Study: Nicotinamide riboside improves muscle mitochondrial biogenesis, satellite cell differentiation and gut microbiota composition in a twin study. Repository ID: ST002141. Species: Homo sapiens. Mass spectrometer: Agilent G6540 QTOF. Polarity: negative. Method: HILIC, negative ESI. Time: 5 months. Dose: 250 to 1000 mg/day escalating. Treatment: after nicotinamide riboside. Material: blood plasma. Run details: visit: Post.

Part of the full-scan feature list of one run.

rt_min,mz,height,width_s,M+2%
10.60,180.975,1.2e3,11,-
10.60,341.000,1.1e3,7,-
10.60,598.994,1.0e3,10,-
10.61,490.993,1.0e3,25,-
10.62,394.984,9.7e2,9,-
10.62,340.995,9.3e2,8,-
10.63,250.996,1.1e3,4,-
10.63,494.988,9.8e2,13,-
10.63,370.997,9.5e2,10,-
10.63,388.996,9.4e2,15,-
10.63,522.996,9.0e2,23,-
10.64,154.974,1.1e3,20,-
10.64,448.998,9.9e2,22,-
10.64,446.989,9.2e2,9,-
10.64,488.994,8.9e2,15,-
10.65,524.998,1.0e3,20,-
10.66,180.988,1.1e3,15,-
10.66,512.999,9.8e2,18,-
10.67,247.002,1.0e3,4,-
10.69,664.996,1.0e3,4,-
10.70,515.003,9.0e2,10,-
10.73,338.998,1.1e3,15,-
10.75,573.002,1.1e3,10,-
10.75,418.995,9.5e2,9,-
10.76,499.002,9.1e2,12,-
10.77,218.988,1.1e3,10,-
10.78,602.991,1.0e3,6,-
10.79,368.987,1.1e3,4,-
10.80,256.989,1.1e3,4,-
10.80,259.002,9.1e2,5,-
10.81,454.998,9.8e2,18,-
10.81,340.997,9.2e2,3,-
10.82,416.996,1.2e3,50,-
10.83,404.996,9.6e2,12,-
10.84,280.986,9.2e2,5,-
10.85,338.993,1.3e3,6,-
10.85,496.999,1.1e3,5,-
10.85,416.992,1.1e3,10,-
10.85,568.995,9.2e2,6,-
10.86,391.000,1.2e3,6,-
10.86,590.998,9.6e2,14,-
10.86,322.993,9.1e2,12,-
10.87,619.002,1.0e3,20,-
10.87,602.998,1.0e3,17,-
10.87,687.007,9.6e2,7,-
10.87,493.001,9.4e2,6,-
10.88,308.998,1.4e3,10,-
10.88,386.992,1.4e3,6,-
10.88,708.997,1.0e3,8,-
10.88,446.991,1.0e3,6,-
10.88,344.989,1.0e3,9,-
10.88,462.998,9.6e2,4,-
10.89,368.985,1.2e3,4,-
10.89,422.998,1.2e3,20,-
10.89,635.004,9.5e2,5,-
10.89,524.987,8.9e2,8,-
10.90,605.001,1.2e3,18,-
10.90,793.006,1.0e3,12,-
10.90,412.995,9.5e2,13,-
10.91,689.005,1.0e3,15,-
10.91,430.995,9.8e2,16,-
10.92,589.000,1.2e3,7,-
10.92,677.004,1.2e3,17,-
10.92,548.999,1.1e3,10,-
10.92,713.001,1.1e3,9,-
10.93,350.992,1.4e3,30,-
10.93,616.997,1.3e3,9,-
10.93,541.000,1.3e3,6,-
10.93,580.995,1.2e3,3,-
10.93,292.989,1.0e3,17,-
10.94,542.997,1.2e3,6,-
10.94,644.995,1.2e3,11,-
10.94,226.993,1.2e3,11,-
10.94,564.999,1.1e3,20,-
10.94,641.007,1.1e3,5,-
10.94,520.992,1.1e3,12,-
10.94,516.992,1.0e3,7,-
10.94,839.018,9.7e2,4,-
10.95,336.990,1.2e3,13,-
10.95,664.995,1.2e3,8,-
10.95,362.988,1.1e3,7,-
10.95,442.992,1.0e3,10,-
10.95,631.001,1.0e3,17,-
10.95,806.996,1.0e3,12,-
10.95,398.994,9.2e2,7,-
10.96,336.994,1.2e3,15,-
10.96,731.000,1.2e3,36,-
10.96,554.999,1.2e3,22,-
10.96,713.004,1.2e3,9,-
10.96,352.987,1.1e3,4,-
10.96,759.002,9.3e2,18,-
10.96,835.007,9.3e2,16,-
10.96,290.995,9.1e2,15,-
10.96,837.001,9.1e2,17,-
10.97,392.993,1.4e3,10,-
10.97,408.992,1.2e3,13,-
10.97,676.997,1.2e3,6,-
10.97,332.998,1.2e3,16,-
10.97,586.999,1.1e3,15,-
10.97,622.996,1.1e3,8,-
10.97,274.989,1.0e3,4,-
10.97,283.000,1.0e3,20,-
10.98,492.992,1.3e3,8,-
10.98,386.994,1.2e3,8,-
10.98,234.984,1.1e3,13,-
10.98,824.997,9.5e2,5,-
10.98,701.006,9.3e2,9,-
10.99,438.995,1.4e3,23,-
10.99,508.998,1.2e3,6,-
10.99,817.004,1.1e3,21,-
10.99,771.007,9.9e2,15,-
10.99,559.000,9.8e2,6,-
10.99,223.001,9.3e2,10,-
11.00,548.997,1.5e3,11,-
11.00,599.002,1.3e3,4,-
11.00,480.997,1.3e3,11,-
11.00,402.992,1.2e3,18,-
11.00,578.997,1.2e3,10,-
11.00,600.992,1.2e3,6,-
11.00,629.002,1.2e3,13,-
11.01,502.997,1.4e3,30,-
11.01,596.998,1.3e3,18,-
11.01,869.006,1.2e3,13,-
11.01,352.995,1.2e3,7,-
11.01,646.999,1.2e3,13,-
11.01,574.997,1.1e3,13,-
11.01,785.003,1.0e3,18,-
11.02,410.993,1.3e3,23,-
11.02,486.993,1.3e3,4,-
11.02,280.985,1.3e3,13,-
11.02,259.000,1.2e3,18,-
11.02,398.991,1.1e3,4,-
11.02,238.994,1.0e3,5,-
11.02,871.005,1.0e3,20,-
11.03,340.994,1.4e3,12,-
11.03,452.995,1.4e3,17,-
11.03,460.995,1.1e3,21,-
11.03,328.995,8.9e2,8,-
11.04,632.998,1.4e3,38,-
11.04,430.993,1.4e3,6,-
11.04,504.999,1.3e3,25,-
11.04,630.995,1.3e3,4,-
11.04,298.995,1.2e3,29,-
11.04,679.007,1.1e3,10,-
11.04,857.008,1.1e3,12,-
11.04,675.002,1.1e3,11,-
11.04,941.014,1.1e3,18,-
11.04,923.005,1.0e3,28,-
11.05,610.997,1.5e3,17,-
11.05,312.991,1.2e3,8,-
11.05,292.992,1.0e3,3,-
11.05,909.001,9.9e2,10,-
11.05,290.996,9.5e2,3,-
11.05,719.000,9.2e2,20,-
11.06,446.993,1.4e3,22,-
11.06,378.993,1.3e3,9,-
11.06,496.995,1.1e3,17,-
11.06,959.007,1.1e3,24,-
11.06,703.006,9.8e2,6,-
11.06,741.000,9.7e2,16,-
11.06,913.002,9.5e2,50,-
11.06,1001.006,9.5e2,29,-
11.07,636.999,1.5e3,24,-
11.07,608.998,1.4e3,52,-
11.07,821.004,1.3e3,73,-
11.07,625.000,1.2e3,21,-
11.07,606.998,1.2e3,23,-
11.07,364.995,1.1e3,13,-
11.07,254.989,1.1e3,15,-
11.07,921.007,1.1e3,15,-
11.07,592.999,1.0e3,20,-
11.07,827.005,1.0e3,28,-
11.08,680.999,1.4e3,34,-
11.08,426.992,1.3e3,20,-
11.08,334.994,1.3e3,13,-
11.08,478.996,1.2e3,13,-
11.08,399.000,1.2e3,8,-
11.08,739.002,1.2e3,30,-
11.08,623.001,1.2e3,17,-
11.08,833.006,1.1e3,37,-
11.08,629.004,9.5e2,4,-
11.08,971.006,9.4e2,24,-
11.08,819.004,9.4e2,6,-
11.08,863.006,9.0e2,21,-
11.09,360.994,1.4e3,23,-
11.09,640.997,1.4e3,29,-
11.09,587.003,1.3e3,17,-
11.09,575.002,1.1e3,6,-
11.09,442.990,1.1e3,6,-
11.09,965.011,9.1e2,31,-
11.10,725.000,1.2e3,21,-
11.10,711.003,1.1e3,24,-
11.10,799.002,1.1e3,23,-
11.11,627.001,1.3e3,30,-
11.11,715.004,1.3e3,18,-
11.11,212.993,1.1e3,10,-
11.12,510.997,1.4e3,21,-
11.12,498.991,1.3e3,5,-
11.12,508.998,1.3e3,7,-
11.12,192.991,1.2e3,26,-
11.12,461.001,1.2e3,4,-
11.12,769.004,1.1e3,13,-
11.12,874.998,1.1e3,15,-
11.12,597.005,1.0e3,4,-
11.12,983.007,9.8e2,26,-
11.13,638.996,1.4e3,45,-
11.13,462.998,1.4e3,7,-
11.13,338.992,1.4e3,14,-
11.13,642.999,1.3e3,20,-
11.13,352.993,1.3e3,20,-
11.13,348.993,1.2e3,20,-
11.13,236.982,1.2e3,12,-
11.13,286.991,1.1e3,16,-
11.13,904.995,9.7e2,6,-
11.13,897.002,9.5e2,48,-
11.14,306.996,1.4e3,6,-
11.14,402.999,1.4e3,20,-
11.14,506.996,1.4e3,21,-
11.14,436.990,1.3e3,6,-
11.14,695.006,1.2e3,9,-
11.14,291.000,1.1e3,6,-
11.14,859.007,1.1e3,59,-
11.14,944.998,1.1e3,21,-
11.14,835.002,1.0e3,36,-
11.15,274.989,1.4e3,6,-
11.15,536.999,1.4e3,27,-
11.15,517.000,1.4e3,21,-
11.15,659.001,1.3e3,24,-
11.15,823.003,1.3e3,72,-
11.15,526.997,1.3e3,21,-
11.15,751.004,1.2e3,30,-
11.15,247.000,1.1e3,9,-
11.15,693.002,1.1e3,31,-
11.15,879.010,1.0e3,19,-
11.15,865.009,1.0e3,30,-
11.15,760.994,1.0e3,6,-
11.16,576.997,1.3e3,20,-
11.16,512.998,1.3e3,20,-
11.16,586.993,1.3e3,4,-
11.16,280.989,1.3e3,3,-
11.16,735.002,1.1e3,29,-
11.16,723.002,1.1e3,42,-
11.16,716.994,1.1e3,4,-
11.16,272.995,1.1e3,22,-
11.16,927.004,1.0e3,40,-
11.16,942.999,9.1e2,21,-
11.17,346.994,1.5e3,46,-
11.17,474.995,1.4e3,31,-
11.17,654.996,1.3e3,31,-
11.17,837.005,1.2e3,48,-
11.17,342.995,1.2e3,7,-
11.17,991.007,1.1e3,43,-
11.17,818.991,1.0e3,4,-
11.17,252.989,9.6e2,4,-
11.18,444.989,1.5e3,32,-
11.18,420.993,1.2e3,7,-
11.18,743.001,1.2e3,29,-
11.18,1055.010,9.0e2,9,-
11.19,240.991,1.3e3,35,-
11.19,851.003,1.1e3,28,-
11.19,883.005,1.1e3,43,-
11.19,847.006,9.7e2,23,-
11.19,993.006,9.6e2,25,-
11.20,528.999,1.4e3,10,-
11.20,588.998,1.3e3,17,-
11.20,444.994,1.2e3,5,-
11.20,977.008,9.8e2,43,-
11.21,250.995,1.4e3,18,-
11.21,364.999,1.2e3,2,-
11.21,761.005,1.2e3,28,-
11.21,378.993,1.2e3,7,-
11.21,863.004,1.2e3,54,-
11.21,917.001,1.0e3,15,-
11.22,420.998,1.5e3,27,-
11.22,312.991,1.4e3,17,-
11.22,454.993,1.3e3,10,-
11.22,398.999,1.3e3,8,-
11.22,574.997,1.1e3,7,-
11.22,843.004,1.0e3,54,-
11.22,410.997,1.0e3,4,-
11.22,871.006,1.0e3,61,-
11.22,785.010,9.2e2,9,-
11.22,94.995,9.0e2,7,-
11.23,338.997,1.4e3,13,-
11.23,777.004,1.1e3,30,-
11.24,382.997,1.5e3,18,-
11.24,657.001,1.4e3,43,-
11.24,506.989,1.4e3,6,-
11.24,398.993,1.3e3,12,-
11.24,701.002,1.2e3,15,-
11.24,817.003,1.1e3,36,-
11.24,726.995,1.1e3,13,-
11.25,340.994,1.4e3,4,-
11.25,711.003,1.2e3,3,-
11.25,461.000,1.2e3,8,-
11.25,222.999,1.2e3,38,-
11.25,693.008,1.1e3,4,-
11.25,370.992,1.1e3,2,-
11.25,690.998,1.1e3,30,-
11.25,733.001,1.1e3,7,-
11.25,252.987,9.6e2,6,-
11.26,653.000,1.4e3,28,-
11.26,292.989,1.4e3,24,-
11.26,577.000,1.4e3,7,-
11.26,530.994,1.4e3,6,-
11.26,426.988,1.3e3,17,-
11.26,278.990,1.3e3,29,-
11.26,721.004,1.3e3,29,-
11.26,800.996,1.2e3,6,-
11.26,283.000,1.2e3,15,-
11.26,857.005,1.1e3,18,-
11.26,328.994,1.0e3,12,-
11.26,257.002,9.9e2,4,-
11.27,620.999,1.4e3,40,-
11.27,801.005,1.2e3,33,-
11.27,689.000,1.2e3,17,-
11.27,771.004,1.1e3,5,-
11.27,761.002,1.1e3,14,-
11.27,238.996,1.1e3,15,-
11.27,242.989,1.0e3,33,-
11.27,881.007,1.0e3,13,-
11.27,753.009,9.7e2,12,-
11.27,824.997,9.6e2,6,-
11.28,709.003,1.4e3,46,-
11.28,631.000,1.4e3,25,-
11.28,541.002,1.3e3,4,-
11.28,689.000,1.3e3,52,-
11.28,901.001,1.2e3,13,-
11.28,666.999,1.2e3,31,-
11.28,773.003,1.2e3,29,-
11.28,284.994,1.2e3,20,-
11.28,691.006,1.1e3,6,-
11.28,298.992,1.1e3,4,-
11.28,815.004,1.1e3,86,-
11.28,672.993,1.0e3,4,-
11.28,910.997,9.3e2,17,-
11.30,538.997,1.4e3,28,-
11.30,872.999,1.2e3,20,-
11.30,779.002,1.2e3,53,-
11.30,282.994,1.2e3,21,-
11.30,781.004,1.1e3,45,-
11.30,625.002,1.1e3,9,-
11.30,280.988,1.1e3,6,-
11.30,887.005,1.1e3,64,-
11.30,951.005,9.5e2,29,-
11.31,803.001,1.2e3,29,-
11.31,961.008,1.0e3,34,-
11.31,901.006,1.0e3,27,-
11.31,775.012,9.2e2,5,-
11.32,480.999,1.4e3,4,-
11.32,286.985,1.4e3,12,-
11.32,903.006,1.2e3,62,-
11.32,731.008,1.2e3,4,-
11.33,519.002,1.4e3,6,-
11.33,478.999,1.4e3,13,-
11.33,336.989,1.3e3,6,-
11.33,700.996,1.1e3,6,-
11.33,793.004,1.1e3,29,-
11.33,737.009,9.9e2,5,-
11.34,414.993,1.4e3,7,-
11.34,643.005,1.3e3,5,-
11.34,382.999,1.3e3,10,-
11.34,753.001,1.3e3,32,-
11.34,845.004,1.1e3,28,-
11.34,589.004,1.1e3,4,-
11.34,666.994,1.1e3,7,-
11.35,442.994,1.4e3,37,-
11.35,646.999,1.4e3,44,-
11.35,885.004,1.1e3,50,-
11.35,969.005,9.9e2,67,-
11.35,182.990,9.1e2,13,-
11.35,246.982,9.0e2,7,-
11.36,763.003,1.3e3,44,-
11.36,683.001,1.3e3,54,-
11.36,513.002,1.2e3,10,-
11.36,1028.995,9.7e2,6,-
11.36,773.011,9.7e2,4,-
11.36,113.989,9.5e2,73,-
11.36,1013.005,9.4e2,46,-
11.37,544.994,1.4e3,39,-
11.37,394.991,1.4e3,6,-
11.37,422.994,1.4e3,6,-
11.37,755.000,1.2e3,42,-
11.37,290.996,1.2e3,6,-
11.37,412.998,1.2e3,6,-
11.38,644.999,1.4e3,29,-
11.38,378.997,1.3e3,12,-
11.38,322.997,1.3e3,5,-
11.38,747.002,1.3e3,39,-
11.38,713.000,1.2e3,28,-
11.38,288.997,1.2e3,39,-
11.38,628.994,1.2e3,4,-
11.38,426.993,1.2e3,3,-
11.38,909.006,1.0e3,26,-
11.38,768.998,9.7e2,9,-
11.39,679.002,1.3e3,34,-
11.39,402.995,1.3e3,14,-
11.39,759.005,1.3e3,37,-
11.39,280.989,1.2e3,14,-
11.39,785.002,1.2e3,13,-
